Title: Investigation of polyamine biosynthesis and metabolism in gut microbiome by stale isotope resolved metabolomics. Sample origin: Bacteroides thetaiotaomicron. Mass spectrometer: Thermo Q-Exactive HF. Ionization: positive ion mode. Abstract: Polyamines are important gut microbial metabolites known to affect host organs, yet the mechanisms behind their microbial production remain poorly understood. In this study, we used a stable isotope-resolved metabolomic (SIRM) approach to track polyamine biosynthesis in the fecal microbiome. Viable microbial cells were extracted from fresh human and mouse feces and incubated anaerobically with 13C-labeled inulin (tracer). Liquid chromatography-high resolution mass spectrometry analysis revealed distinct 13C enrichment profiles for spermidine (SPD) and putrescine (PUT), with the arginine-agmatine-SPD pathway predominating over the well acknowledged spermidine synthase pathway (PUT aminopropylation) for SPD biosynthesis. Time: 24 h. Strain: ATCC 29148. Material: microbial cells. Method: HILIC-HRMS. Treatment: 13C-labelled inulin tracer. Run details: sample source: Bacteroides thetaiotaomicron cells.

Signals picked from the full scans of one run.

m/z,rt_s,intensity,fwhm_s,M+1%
96.0812,33,2.4e6,2,-
84.0812,33,2.4e6,2,-
137.1073,33,2.4e6,2,-
71.0609,33,2.3e6,3,-
99.0557,33,2.0e6,2,-
125.0824,33,2.0e6,2,-
148.0868,33,1.7e6,2,-
125.0712,33,1.4e6,3,-
134.0713,33,1.4e6,2,-
162.1025,33,1.4e6,2,-
96.0560,33,1.3e6,2,-
98.0968,33,1.2e6,3,-
69.0453,33,1.1e6,3,-
151.1229,33,1.0e6,2,-
86.0969,33,9.7e5,2,-
176.1181,33,9.6e5,2,-
175.0978,33,7.6e5,3,-
84.0449,33,7.5e5,2,-
138.0663,33,6.7e5,3,-
137.0710,33,6.2e5,3,-
161.0821,33,5.8e5,3,-
135.0665,33,4.9e5,2,-
190.1337,33,4.7e5,2,-
100.1124,33,3.9e5,3,-
201.1134,33,3.0e5,5,-
168.1496,33,2.7e6,2,-
113.0713,33,2.7e6,4,-
191.1292,33,2.6e6,3,10
177.1136,33,2.6e6,10,9
220.1558,33,2.5e6,3,-
197.1399,33,2.5e6,3,-
194.1402,33,2.5e6,3,-
59.0611,33,2.4e6,3,-
164.1183,33,2.4e6,2,-
170.1289,33,2.3e6,3,-
142.1340,33,2.3e6,2,-
137.0823,33,2.3e6,6,-
141.1023,33,2.3e6,3,-
143.1180,33,2.2e6,3,-
169.1449,33,2.2e6,3,-
127.0980,33,2.2e6,3,-
163.0979,33,2.1e6,10,-
195.1606,33,2.1e6,2,-
101.0714,33,2.1e6,3,-
182.1290,33,2.0e6,3,-
129.1388,33,2.0e6,2,-
207.1606,33,2.0e6,3,-
108.0560,33,2.0e6,3,-
211.1555,33,2.0e6,2,-
131.0817,33,1.9e6,3,-
205.1449,33,1.9e6,3,-
141.1386,33,1.9e6,2,-
130.0977,33,1.9e6,3,-
223.1555,33,1.9e6,2,-
126.0665,33,1.8e6,5,-
144.1133,33,1.7e6,3,-
184.1446,33,1.7e6,2,-
222.1715,33,1.7e6,2,-
180.1495,33,1.6e6,2,-
234.1714,33,1.6e6,2,-
196.1446,33,1.6e6,3,-
145.0973,33,1.6e6,3,-
158.1290,33,1.6e6,2,-
86.0606,33,1.6e6,5,-
232.1558,33,1.6e6,3,-
100.0873,33,1.5e6,3,-
194.1290,33,1.5e6,3,-
182.1653,33,1.4e6,3,-
178.1339,33,1.4e6,3,-
114.0665,33,1.4e6,5,-
183.1606,33,1.4e6,2,-
246.1714,33,1.3e6,2,-
261.1825,33,1.2e6,2,-
117.1025,33,1.2e6,3,-
149.0823,33,1.2e6,5,-
219.1605,33,1.2e6,3,-
159.1129,33,1.2e6,2,-
116.0821,33,1.1e6,3,-
248.1871,33,1.1e6,2,-
139.0867,33,1.1e6,5,-
182.1402,33,1.1e6,3,-
103.0870,33,1.1e6,3,-
237.1712,33,1.1e6,3,-
221.1762,33,1.0e6,2,-
209.1762,33,1.0e6,2,-
198.1602,33,9.9e5,2,-
152.0820,33,9.8e5,5,-
153.1386,33,9.0e5,2,-
194.1653,33,8.7e5,2,-
210.1603,33,8.7e5,2,-
192.1495,33,8.6e5,2,-
89.0715,33,8.5e5,3,-
273.1823,33,8.2e5,3,-
260.1871,33,8.0e5,2,-
203.1292,33,7.6e5,3,-
233.1762,33,7.6e5,3,-
60.0815,33,7.5e5,2,-
166.1088,33,7.5e5,6,-
155.1543,33,7.5e5,2,-
249.1712,33,7.2e5,3,-
123.0668,33,7.2e5,6,-
189.1136,33,7.1e5,4,-
100.0510,33,7.0e5,5,-
235.1917,33,6.9e5,2,-
251.1868,33,6.1e5,3,-
287.1979,33,5.6e5,2,-
164.0932,33,5.2e5,17,-
258.1716,33,4.8e5,4,-
263.1869,33,4.7e5,3,-
285.1824,33,4.6e5,3,-
102.0554,33,4.6e5,5,-
257.1511,33,4.5e5,12,-
217.1449,33,4.4e5,4,-
231.1605,33,4.4e5,3,-
183.1493,33,4.2e5,3,-
274.2028,33,4.1e5,3,-
224.1759,33,4.1e5,3,-
247.1918,33,4.1e5,3,-
206.1653,33,4.0e5,3,-
178.0976,33,3.9e5,8,-
222.1603,33,3.9e5,3,-
102.0666,33,3.8e5,3,-
208.1809,33,3.7e5,2,-
75.0559,33,3.7e5,3,-
164.0820,33,3.7e5,6,-
206.1289,33,3.6e5,7,-
245.1762,33,3.0e5,2,-
188.0932,33,2.3e5,7,-
168.1133,34,2.7e6,5,-
157.1337,34,2.6e6,3,-
195.1243,34,2.6e6,8,-
183.1243,34,2.6e6,3,-
128.0821,34,2.5e6,7,-
140.0820,34,2.5e6,10,-
209.1399,34,2.4e6,3,-
208.1558,34,2.3e6,2,-
181.1085,34,2.3e6,9,-
169.1085,34,2.2e6,4,-
192.1245,34,2.1e6,10,-
156.1497,34,1.8e6,3,-
180.1245,34,1.7e6,4,-
218.1402,34,1.6e6,3,-
166.0977,34,1.5e6,5,-
236.1508,34,1.5e6,3,-
167.0929,34,1.5e6,10,-
204.1246,34,1.5e6,10,-
155.0928,34,1.5e6,10,-
222.1351,34,1.4e6,10,-
180.1133,34,1.3e6,8,-
250.1665,34,1.3e6,3,-
159.1494,34,1.3e6,2,-
207.1242,34,1.3e6,10,-
178.1089,34,1.3e6,16,-
193.1086,34,1.2e6,10,-
60.0452,34,1.2e6,5,-
208.1195,34,1.2e6,9,-
221.1511,34,1.2e6,3,-
221.1399,34,1.2e6,9,-
210.1352,34,1.2e6,3,-
198.1239,34,1.2e6,3,-
247.1668,34,1.2e6,3,-
184.1082,34,1.0e6,5,-
235.1557,34,1.0e6,3,-
143.1544,34,9.9e5,3,-
262.1664,34,9.8e5,3,-
248.1508,34,9.6e5,9,-
171.1494,34,9.5e5,3,-
167.1544,34,9.5e5,3,-
190.1088,34,9.5e5,11,-
233.1512,34,9.4e5,3,-
171.1242,34,9.3e5,3,-
234.1351,34,9.1e5,10,-
245.1511,34,9.1e5,3,-
259.1668,34,9.0e5,3,-
170.0926,34,8.9e5,8,-
143.0817,34,8.4e5,4,-
179.0929,34,8.3e5,9,-
156.0770,34,8.2e5,5,-
207.1356,34,8.2e5,5,-
276.1823,34,8.0e5,2,-
157.0974,34,7.8e5,5,-
219.1355,34,7.6e5,9,-
145.1337,34,7.5e5,3,-
220.1195,34,7.1e5,15,-
230.1402,34,6.8e5,10,-
196.1083,34,6.8e5,5,-
157.1086,34,6.7e5,4,-
208.1445,34,6.6e5,3,-
216.1246,34,6.6e5,10,-
196.1195,34,6.6e5,6,-
194.1039,34,6.6e5,11,-
223.1192,34,6.4e5,9,-
172.1082,34,6.3e5,6,-
102.0918,34,6.3e5,6,-
231.1355,34,6.2e5,10,-
275.1616,34,6.1e5,11,-
168.1245,34,6.0e5,3,-
237.1349,34,6.0e5,10,-
205.1086,34,5.9e5,4,-
117.0662,34,5.9e5,5,-
209.1035,34,5.9e5,9,-
158.0926,34,5.8e5,4,-
219.1243,34,5.8e5,10,-
116.0710,34,5.7e5,5,-
197.1035,34,5.5e5,10,-
261.1462,34,5.4e5,4,-
210.1239,34,5.4e5,6,-
244.1558,34,5.3e5,10,-
169.0974,34,5.2e5,5,-
155.0816,34,5.2e5,5,-
206.1039,34,5.0e5,10,-
182.0927,34,5.0e5,10,-
246.1352,34,5.0e5,8,-
271.1668,34,4.9e5,2,-
260.1508,34,4.8e5,3,-
232.1196,34,4.8e5,8,-
247.1556,34,4.6e5,3,-
233.1402,34,4.6e5,9,-
144.0769,34,4.6e5,5,-
173.0923,34,4.5e5,10,-
130.0865,34,4.4e5,5,-
192.1134,34,4.4e5,5,-
141.0772,34,4.3e5,10,-
176.0932,34,4.2e5,10,-
205.1198,34,4.1e5,12,-
184.1196,34,4.1e5,4,-
217.1198,34,4.1e5,12,-
274.1665,34,4.1e5,3,-
195.0880,34,3.9e5,8,-
168.0770,34,3.7e5,8,-
182.1039,34,3.6e5,6,-
243.1354,34,3.5e5,10,-
247.1304,34,3.4e5,12,-
202.1088,34,3.4e5,12,-
183.1131,34,3.4e5,10,-
192.0882,34,3.3e5,9,-
143.0928,34,3.3e5,4,-
287.1616,34,3.2e5,9,-
273.1461,34,3.2e5,3,-
208.1083,34,3.1e5,8,-
261.1713,34,2.9e5,8,-
218.1039,34,2.7e5,7,-
104.1074,34,2.5e5,5,-
175.1079,34,2.4e5,9,-
258.1351,34,2.1e5,7,-
171.1606,34,7.8e5,3,-
116.1074,34,6.7e5,5,-
180.0882,34,2.9e5,12,-
90.0555,34,2.7e5,20,-
159.0766,34,2.7e5,23,-
90.0919,34,2.6e5,7,-
161.0925,34,1.9e5,11,-
296.9184,35,2.5e5,5,-
229.1197,35,2.1e5,12,-
146.0926,35,3.3e5,3,-
252.9287,35,2.0e5,4,-
154.9904,35,1.9e5,9,-
168.9462,36,1.9e6,5,-
62.9825,36,1.7e6,7,-
234.9180,36,1.1e6,5,-
274.9105,36,4.3e5,4,-
318.9004,36,3.0e5,4,-
130.0501,36,2.0e5,4,-
340.8824,37,2.3e5,3,-
360.3238,38,5.7e5,4,-
139.0616,38,3.5e5,18,-
258.1463,38,2.3e5,9,-
262.1413,38,2.0e5,13,-
288.1568,39,2.3e5,14,-
299.1981,39,2.1e5,7,-
191.1042,41,2.4e5,17,-
448.2909,45,2.6e5,58,-
208.1909,46,2.3e5,56,-
88.0790,49,2.0e5,10,-
112.0873,51,1.5e6,23,-
284.1970,57,5.3e5,59,-
113.1077,66,8.5e5,12,-
59.0612,67,1.1e6,9,-
382.3889,67,2.1e5,48,-
59.0612,69,1.3e6,3,-
118.0866,70,2.5e6,28,-
224.1283,70,4.2e5,64,-
128.9537,70,2.4e5,7,-
379.3685,71,2.5e5,53,-
59.0612,72,1.1e6,3,-
385.4060,73,5.5e5,79,-
411.4311,73,3.7e5,64,-
59.0612,74,1.3e6,7,-
130.1592,74,1.3e6,88,10
74.0971,74,9.9e5,4,-
128.9537,75,2.3e5,19,-
118.0866,76,2.7e6,6,-
74.0971,76,1.0e6,26,-
436.3423,76,3.8e5,63,-
381.3841,77,7.9e5,80,-
180.1596,77,6.7e5,83,-
113.1077,79,6.8e5,13,-
234.0772,79,2.0e5,48,-
101.0799,80,8.5e5,2,-
104.0711,82,1.3e6,33,-
60.0564,82,6.1e5,41,-
118.0866,83,2.6e6,6,-
396.3949,84,4.7e5,56,-
103.1316,84,3.9e5,45,-
59.0612,88,1.3e6,7,-
164.1364,88,4.3e5,79,-
89.0603,88,2.6e5,58,-
103.1315,89,3.7e5,20,-
213.0986,91,2.0e5,55,-
107.0707,92,5.5e5,78,-
59.0612,93,1.3e6,6,-
128.0821,93,9.0e5,5,-
87.0923,93,8.1e5,6,-
73.0767,93,7.0e5,3,-
113.1077,93,6.9e5,12,-
140.0820,93,6.9e5,4,-
154.0976,93,5.9e5,4,-
127.0868,93,5.8e5,2,-
115.0869,93,5.7e5,2,-
137.0823,93,5.4e5,2,-
101.0714,93,5.3e5,4,-
142.0976,93,5.3e5,3,-
181.1085,93,4.7e5,4,-
97.0765,93,4.5e5,3,-
115.0506,93,4.4e5,2,-
170.0925,93,4.1e5,6,-
153.1136,93,4.0e5,2,-
141.1024,93,3.9e5,4,-
129.0661,93,3.8e5,2,-
108.0560,93,3.8e5,3,-
184.1082,93,3.8e5,3,-
168.1133,93,3.7e5,4,-
183.1242,93,3.6e5,3,-
157.0973,93,3.6e5,2,-
129.1025,93,3.5e5,5,-
169.1085,93,3.5e5,4,-
145.0973,93,3.4e5,3,-
166.0976,93,3.4e5,2,-
101.0350,93,3.3e5,2,-
140.1183,93,3.2e5,4,-
152.1184,93,2.9e5,3,-
180.1132,93,2.9e5,2,-
85.0766,93,2.9e5,3,-
209.1398,93,2.9e5,2,-
155.1180,93,2.8e5,2,-
101.1078,93,2.7e5,2,-
197.1398,93,2.7e5,2,-
199.1191,93,2.6e5,2,-
156.1133,93,2.6e5,3,-
167.1293,93,2.5e5,3,-
123.0668,93,2.5e5,2,-
198.1239,93,2.4e5,4,-
194.1038,93,2.3e5,3,-
211.1554,93,2.2e5,2,-
139.0616,93,2.2e5,3,-
99.0922,93,2.2e5,4,-
182.1290,93,2.2e5,3,-
182.0926,93,2.2e5,3,-
213.1347,93,2.0e5,2,-
227.1504,93,2.0e5,2,-
103.0870,93,2.0e5,3,-
194.1402,93,2.0e5,3,-
185.0923,93,2.0e5,2,-
194.1290,93,2.0e5,4,-
208.1559,93,2.0e5,2,-
171.0765,93,2.0e5,3,-
103.0506,93,1.9e5,2,-
194.1178,94,2.1e5,76,-
386.9705,98,3.4e5,11,-
490.2565,99,3.7e5,15,44
358.4624,99,2.8e5,10,-
383.2213,99,5.6e5,10,66
515.9594,99,3.7e5,15,-
429.2566,99,2.1e5,8,-
426.3217,99,1.9e5,11,-
387.2216,100,4.0e5,11,-
421.2318,100,6.8e5,13,81
373.9931,100,5.6e5,10,-
427.5057,100,4.6e5,12,-
324.4202,100,3.8e5,6,-
477.6142,100,3.5e5,15,101
412.3058,100,3.3e5,14,-
457.7651,100,3.0e5,14,69
429.5081,100,2.3e5,8,-
391.4947,101,2.3e6,12,-
313.3972,101,7.2e5,12,-
370.0329,101,6.9e5,13,-
333.5405,101,6.4e5,12,-
433.7815,101,6.1e5,13,-
328.4536,101,4.9e5,14,-
290.9922,101,3.7e5,9,-
390.2570,101,3.5e5,13,-
437.9369,101,3.4e5,13,50
458.0159,101,3.3e5,14,-
336.8871,101,2.5e5,12,-
569.4606,101,2.1e5,13,-
332.2083,101,2.0e5,8,-
290.5909,102,1.0e6,5,-
489.7551,102,7.0e5,14,-
347.4274,102,6.9e5,11,-
